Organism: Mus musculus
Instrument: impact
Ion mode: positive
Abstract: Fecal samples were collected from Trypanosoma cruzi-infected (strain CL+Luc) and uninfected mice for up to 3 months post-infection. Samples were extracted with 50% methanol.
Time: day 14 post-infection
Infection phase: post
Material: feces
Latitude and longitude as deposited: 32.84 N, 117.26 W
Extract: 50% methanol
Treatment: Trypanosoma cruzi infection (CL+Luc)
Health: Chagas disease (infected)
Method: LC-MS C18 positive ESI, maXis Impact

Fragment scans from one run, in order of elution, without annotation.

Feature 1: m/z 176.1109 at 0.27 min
Dominant: m/z 70.0716
Major: m/z 113.0764
Minor: m/z 98.0655 / 159.0811 / 116.0745 / 119.0232 / 143.0223 / 161.0334 / 101.0137 / 87.0503 / 144.0255 / 114.0594
Trace: m/z 131.0241 / 113.0131 / 130.0990 / 115.0944 / 71.0709 / 155.0231 / 149.0334 / 114.0800 / 96.0482

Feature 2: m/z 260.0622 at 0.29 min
Dominant: m/z 147.0183 / 129.0082
Major: m/z 161.0342 / 119.0233 / 143.0235 / 173.0334 / 177.0283
Minor: m/z 159.0181 / 84.0853 / 190.9926 / 101.0134 / 219.0375 / 148.0194 / 149.0172 / 131.0218 / 155.0228 / 137.0314 / 160.0486 / 165.0308 / 130.0083 / 144.0255 / 237.0494 / 164.9959 / 142.0403 / 186.0650 / 145.0394 / 229.0475 / 168.0525 / 162.0673
Trace: m/z 113.0142 / 120.0239 / 163.0336 / 133.0396 / 146.0299 / 171.0180 / 205.0067

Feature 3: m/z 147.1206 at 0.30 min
Dominant: m/z 84.0861
Major: m/z 84.0498
Minor: m/z 87.0488
Trace: m/z 105.0066

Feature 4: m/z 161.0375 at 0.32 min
Dominant: m/z 133.0395 / 121.0394 / 103.0288
Major: m/z 151.0501 / 85.0188 / 86.9982 / 115.0298 / 105.0076 / 119.0234 / 131.0234
Minor: m/z 134.0413 / 113.0134 / 143.0239 / 68.9878 / 135.0370 / 149.0347 / 84.0500 / 101.0129 / 97.0197 / 105.0280 / 137.0336 / 116.0307 / 152.0517 / 88.9951 / 123.0176 / 104.0286 / 125.0197 / 153.0482 / 101.0647
Trace: m/z 156.9774 / 122.0416 / 123.0405 / 150.0344

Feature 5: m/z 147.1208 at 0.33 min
Dominant: m/z 84.0862
Major: m/z 84.0498
Minor: m/z 86.9986 / 85.0348 / 105.0089
Trace: m/z 85.0905 / 87.0502 / 119.0239

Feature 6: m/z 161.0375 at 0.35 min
Dominant: m/z 133.0393 / 103.0290
Major: m/z 151.0494 / 121.0398 / 105.0075 / 115.0292 / 85.0184 / 131.0231 / 86.9968 / 119.0238 / 123.0189
Minor: m/z 161.0338 / 149.0335 / 107.0063 / 101.0142 / 106.0096 / 134.0403 / 97.0197 / 152.0519 / 87.9999 / 84.0507 / 105.0283 / 135.0370 / 98.9810 / 101.0649 / 87.0177 / 113.0131 / 132.0221 / 102.0976 / 115.0059 / 143.0219
Trace: m/z 122.0416 / 88.9963 / 96.9960 / 121.0195 / 155.0233

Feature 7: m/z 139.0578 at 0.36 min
Dominant: m/z 93.0500 / 121.0445
Major: m/z 137.0507 / 119.0395 / 95.0664
Minor: m/z 110.0398 / 139.0554 / 94.0491 / 66.0396 / 120.0415
Trace: m/z 86.9991 / 122.0472 / 96.0718 / 82.0441

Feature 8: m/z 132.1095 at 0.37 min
Dominant: m/z 86.1020
Minor: m/z 69.0758 / 84.0869 / 84.0482 / 87.1049 / 70.0719 / 105.0080 / 86.9979
Trace: m/z 85.0901

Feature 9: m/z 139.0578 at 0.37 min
Dominant: m/z 93.0504 / 121.0441 / 137.0496
Major: m/z 110.0401 / 119.0398
Minor: m/z 139.0545 / 95.0653 / 94.0488 / 120.0425

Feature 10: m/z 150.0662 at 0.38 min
Dominant: m/z 105.0078 / 86.9979 / 84.0501
Major: m/z 123.0182 / 128.0243 / 146.0330 / 110.0395 / 82.0197 / 110.0136
Minor: m/z 100.0303 / 68.9883 / 106.0084 / 118.0375 / 88.0002 / 135.0354 / 102.0603 / 61.0180 / 124.0203 / 96.9928 / 85.0358 / 133.0357 / 88.9963 / 85.0521 / 129.0227 / 133.0551 / 104.0582 / 74.0297 / 107.0105
Trace: m/z 125.0140 / 87.0322 / 148.1372 / 69.9912 / 109.0559

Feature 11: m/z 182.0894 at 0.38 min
Dominant: m/z 91.0595 / 136.0802 / 119.0539 / 123.0491
Major: m/z 95.0543
Minor: m/z 107.0546 / 105.0497 / 147.0492 / 149.0325 / 118.0706 / 131.0226 / 120.0582 / 137.0840
Trace: m/z 109.0697 / 77.0439 / 92.0610

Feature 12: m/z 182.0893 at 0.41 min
Dominant: m/z 91.0595 / 136.0800 / 119.0540 / 95.0548 / 123.0490
Minor: m/z 107.0549 / 105.0496 / 147.0489 / 92.0630 / 118.0693 / 77.0446 / 148.0443

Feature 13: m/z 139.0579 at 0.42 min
Dominant: m/z 93.0501 / 121.0445 / 137.0508
Major: m/z 119.0396 / 110.0402
Minor: m/z 139.0542 / 95.0662 / 94.0469 / 120.0434 / 111.0426 / 66.0397
Trace: m/z 82.0455 / 97.0456 / 120.0246 / 92.0298

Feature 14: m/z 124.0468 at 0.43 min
Dominant: m/z 124.0441 / 80.0557
Major: m/z 78.0392 / 96.0497
Minor: m/z 79.0471 / 84.9663
Trace: m/z 81.0580

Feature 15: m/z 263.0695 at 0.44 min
Dominant: m/z 86.1026 / 132.1070
Major: m/z 145.0396
Minor: m/z 119.0257 / 173.0339 / 122.0764 / 147.0182 / 143.0241 / 161.0331 / 229.0460 / 155.0234 / 189.0370 / 153.0445 / 163.0484 / 84.0871 / 137.1106 / 190.9930 / 137.0505 / 101.0129 / 144.0527 / 131.0249 / 113.0113 / 191.0406 / 130.0101 / 133.1081
Trace: m/z 84.0495 / 148.0215 / 152.0327 / 175.0489 / 211.0321 / 130.0906 / 87.1046 / 177.0326 / 149.0328 / 203.0590 / 221.1702

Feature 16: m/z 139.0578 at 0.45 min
Dominant: m/z 93.0502 / 137.0503 / 121.0440
Major: m/z 110.0400 / 119.0399
Minor: m/z 139.0543 / 94.0487 / 95.0652 / 92.0292
Trace: m/z 120.0420

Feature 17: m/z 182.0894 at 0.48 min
Dominant: m/z 91.0598 / 136.0803 / 119.0539
Major: m/z 123.0487 / 95.0543 / 107.0540
Minor: m/z 105.0494 / 147.0488 / 118.0704 / 92.0631 / 137.0840
Trace: m/z 120.0577 / 103.0611 / 77.0446

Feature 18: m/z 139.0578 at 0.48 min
Dominant: m/z 137.0505 / 93.0502 / 119.0399 / 121.0447 / 110.0400
Minor: m/z 139.0543 / 94.0467 / 82.0462 / 92.0298 / 120.0426 / 95.0659 / 111.0416 / 66.0406 / 120.0246
Trace: m/z 122.0475

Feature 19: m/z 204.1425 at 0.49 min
Dominant: m/z 158.1334
Major: m/z 195.0379
Minor: m/z 138.0567 / 177.0272 / 100.0804 / 84.0854 / 144.0710 / 96.0502 / 84.0510 / 196.0410 / 99.0472 / 159.1358 / 157.0037 / 128.0746 / 105.0085 / 88.0925 / 134.0860 / 151.0262 / 71.0645 / 133.0252 / 137.0509 / 117.0594 / 119.0235 / 122.0649 / 156.1112

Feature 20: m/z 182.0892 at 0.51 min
Dominant: m/z 91.0595 / 136.0802 / 119.0538
Major: m/z 123.0487 / 95.0542
Minor: m/z 107.0535 / 105.0499 / 118.0698 / 147.0488 / 120.0567
Trace: m/z 92.0624 / 109.0703

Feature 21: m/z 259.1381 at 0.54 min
Dominant: m/z 84.0865
Major: m/z 195.1171 / 213.1261 / 132.1065 / 168.1059
Minor: m/z 170.0868 / 86.1016 / 162.0665 / 114.0614 / 229.0448 / 142.0538 / 143.0221 / 147.0173 / 129.0068 / 130.0549 / 130.0906 / 254.0606 / 84.0504 / 161.0336 / 171.0859 / 101.0134 / 196.1185 / 215.1430 / 122.1026 / 129.1065
Trace: m/z 152.0755 / 116.0756 / 153.0454 / 214.1264 / 131.0237

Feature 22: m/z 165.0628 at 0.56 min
Dominant: m/z 95.0549 / 105.0489
Major: m/z 91.0600 / 123.0488 / 119.0538
Minor: m/z 149.0483 / 77.0430 / 84.9656 / 135.0338 / 159.0371 / 120.0613 / 103.0590 / 124.0533 / 96.0581 / 117.0477 / 132.0498 / 133.0588 / 104.0541 / 102.9725
Trace: m/z 147.0497 / 92.0626 / 84.0856 / 153.0469 / 109.0672 / 116.0479

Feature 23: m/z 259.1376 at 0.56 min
Dominant: m/z 84.0865 / 195.1172
Major: m/z 213.1274 / 86.1018 / 170.0855
Minor: m/z 142.0543 / 168.1069 / 114.0609 / 162.0655 / 147.0175 / 132.1083 / 229.0472 / 144.0563 / 129.0054 / 254.0607
Trace: m/z 196.1169 / 130.0535 / 85.0890 / 131.0252 / 151.1270 / 126.0456 / 137.0346 / 155.0224 / 101.0127

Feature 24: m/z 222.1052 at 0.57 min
Dominant: m/z 162.0596
Major: m/z 134.0646
Minor: m/z 138.0592 / 144.0488 / 144.0704 / 116.0548 / 189.0408 / 96.0505 / 121.0191 / 164.0393 / 126.0593 / 120.0250 / 148.0223 / 130.0100
Trace: m/z 149.0121 / 84.0509 / 101.0123 / 130.0677 / 131.0066 / 149.0317

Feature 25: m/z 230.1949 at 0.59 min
Dominant: m/z 100.0808
Major: m/z 184.1368 / 84.0865
Minor: m/z 142.0910 / 114.0958 / 70.0704 / 196.0602 / 161.0344 / 112.0530 / 212.1273 / 86.1026 / 116.0752 / 110.0671 / 168.1052 / 173.0341 / 155.0276 / 149.0353 / 203.0569 / 119.0227 / 162.0252 / 228.1422 / 186.0755 / 101.0830 / 72.0886 / 133.0421 / 72.0503 / 185.0390 / 97.0326 / 128.0743 / 110.0998 / 211.0391 / 157.0807 / 171.1525

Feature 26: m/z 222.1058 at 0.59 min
Dominant: m/z 162.0598
Major: m/z 138.0591 / 134.0647
Minor: m/z 144.0494 / 116.0549 / 164.0384 / 144.0697 / 149.0171 / 96.0496 / 126.0598 / 163.0337 / 130.0092 / 148.0189 / 189.0417 / 120.0236 / 131.0256 / 84.0506 / 85.0343 / 98.0628
Trace: m/z 109.0354 / 119.0255 / 131.0049 / 121.0208 / 130.0704 / 106.0683

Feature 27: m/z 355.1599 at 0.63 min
Dominant: m/z 132.1068 / 86.1024 / 138.0590 / 162.0595
Major: m/z 204.0909 / 186.0809 / 144.0698 / 126.0606
Minor: m/z 168.0710 / 163.0602 / 110.0769 / 311.1991 / 203.0552 / 143.0231 / 84.0852 / 116.0745 / 222.1038 / 136.0787 / 163.0342 / 161.0356 / 206.0499 / 202.0625
Trace: m/z 127.0434 / 245.0573 / 202.0435 / 256.0173 / 149.0185 / 266.9777 / 165.0626 / 182.0892 / 214.0558 / 84.0492 / 156.0767

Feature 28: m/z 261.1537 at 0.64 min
Dominant: m/z 84.0869 / 86.1024
Major: m/z 195.1179 / 132.1062 / 129.0082 / 213.1296 / 130.0578 / 215.1450
Minor: m/z 147.0163 / 84.0489 / 130.0909 / 170.0848 / 119.0246 / 161.0349 / 149.0354 / 114.0595 / 162.0576 / 142.0545 / 155.0253 / 149.0193 / 246.0936 / 254.0582 / 85.0889 / 219.0387 / 143.0257 / 87.1051 / 147.0821 / 168.1049 / 97.0324 / 113.0123 / 137.0266 / 122.0947 / 256.0519 / 98.1027 / 100.0819 / 163.0658

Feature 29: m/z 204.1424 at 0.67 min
Dominant: m/z 158.1328
Major: m/z 71.0666 / 71.0558
Minor: m/z 138.0588 / 84.0859 / 162.0582 / 134.0859 / 134.0637 / 99.0504 / 126.0602 / 70.0712 / 86.1029 / 98.0642 / 84.0503 / 127.0903 / 88.0914 / 182.9821 / 144.0699 / 96.0486
Trace: m/z 109.0350 / 119.0247 / 101.0148 / 117.0587 / 119.0552 / 133.0569 / 133.0395 / 86.0660 / 110.0762 / 173.0010

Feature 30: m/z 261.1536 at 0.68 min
Dominant: m/z 84.0867 / 86.1022
Major: m/z 261.1502 / 215.1425 / 147.0171
Minor: m/z 195.1175 / 129.0074 / 161.0335 / 254.0574 / 168.1073 / 148.0624 / 130.0554 / 84.0497 / 213.1267 / 130.0939 / 246.0878 / 159.0188 / 166.0766 / 149.0304 / 129.1075 / 170.0853 / 143.0238 / 146.0275 / 196.1151 / 110.0761 / 114.0592 / 102.0619 / 147.1162 / 159.0721 / 219.0357 / 256.0577 / 147.0794 / 85.0343 / 131.0072 / 174.1041 / 259.1313

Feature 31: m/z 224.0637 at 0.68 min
Dominant: m/z 162.0592
Major: m/z 134.0643
Minor: m/z 116.0542 / 144.0482 / 164.0383 / 138.0604 / 85.0352
Trace: m/z 163.0617 / 126.0594 / 106.0696 / 136.0451

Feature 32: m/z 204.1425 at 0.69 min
Dominant: m/z 158.1324
Major: m/z 71.0564 / 138.0597
Minor: m/z 84.0869 / 134.0851 / 134.0668 / 162.0594 / 96.0495 / 116.0573 / 86.1023 / 70.0720 / 126.0602 / 117.0595 / 159.1379 / 127.0902 / 110.1003 / 84.0486 / 130.0694 / 88.0925 / 110.0668 / 146.0639 / 81.0408
Trace: m/z 144.0681 / 182.9851 / 99.0477 / 144.0468

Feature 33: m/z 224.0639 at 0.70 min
Dominant: m/z 162.0590
Major: m/z 134.0644
Minor: m/z 144.0502 / 116.0531 / 164.0377 / 138.0591 / 163.0639 / 107.0543
Trace: m/z 106.0690

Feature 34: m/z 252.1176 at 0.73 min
Dominant: m/z 136.0661
Major: m/z 137.0510 / 162.0818
Minor: m/z 192.0569 / 188.0595 / 132.9626
Trace: m/z 84.0871 / 232.0839 / 135.0713

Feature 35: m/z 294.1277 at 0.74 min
Dominant: m/z 138.0593
Major: m/z 144.0698 / 126.0602
Minor: m/z 222.0272 / 88.0441 / 162.0588 / 236.0433 / 250.0229 / 264.0337 / 144.1060 / 98.0660 / 84.0848 / 96.0501 / 240.0399 / 139.0605 / 230.1417 / 84.0490 / 168.0693 / 196.0478 / 161.0342 / 238.0564 / 174.9734 / 109.0358 / 130.0891 / 194.0352
Trace: m/z 129.1059 / 232.0116 / 97.0317 / 136.0816 / 178.0398 / 186.0807 / 223.0334 / 266.0488 / 116.1088 / 167.0855

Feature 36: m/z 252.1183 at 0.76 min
Dominant: m/z 136.0661
Major: m/z 162.0806
Minor: m/z 137.0506 / 188.0602 / 119.0434 / 192.0556
Trace: m/z 148.0638

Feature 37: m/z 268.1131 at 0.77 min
Dominant: m/z 136.0666
Major: m/z 221.1694 / 152.0616 / 137.1121
Minor: m/z 150.0596 / 266.1888 / 84.0857 / 110.0761 / 137.0656 / 222.1696 / 153.0451

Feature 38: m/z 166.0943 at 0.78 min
Dominant: m/z 120.0856 / 103.0593
Minor: m/z 105.0495 / 91.0597 / 121.0884 / 93.0754 / 95.0543
Trace: m/z 104.0621 / 77.0447 / 79.0597

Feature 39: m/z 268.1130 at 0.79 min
Dominant: m/z 136.0663
Major: m/z 152.0613
Minor: m/z 221.1684 / 137.1131 / 84.0871 / 150.0588 / 266.1906 / 123.0490 / 120.0849
Trace: m/z 153.0481

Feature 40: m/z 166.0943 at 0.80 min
Dominant: m/z 120.0857 / 103.0594
Minor: m/z 105.0496 / 91.0598 / 121.0887 / 93.0749 / 95.0543 / 104.0627
Trace: m/z 79.0600
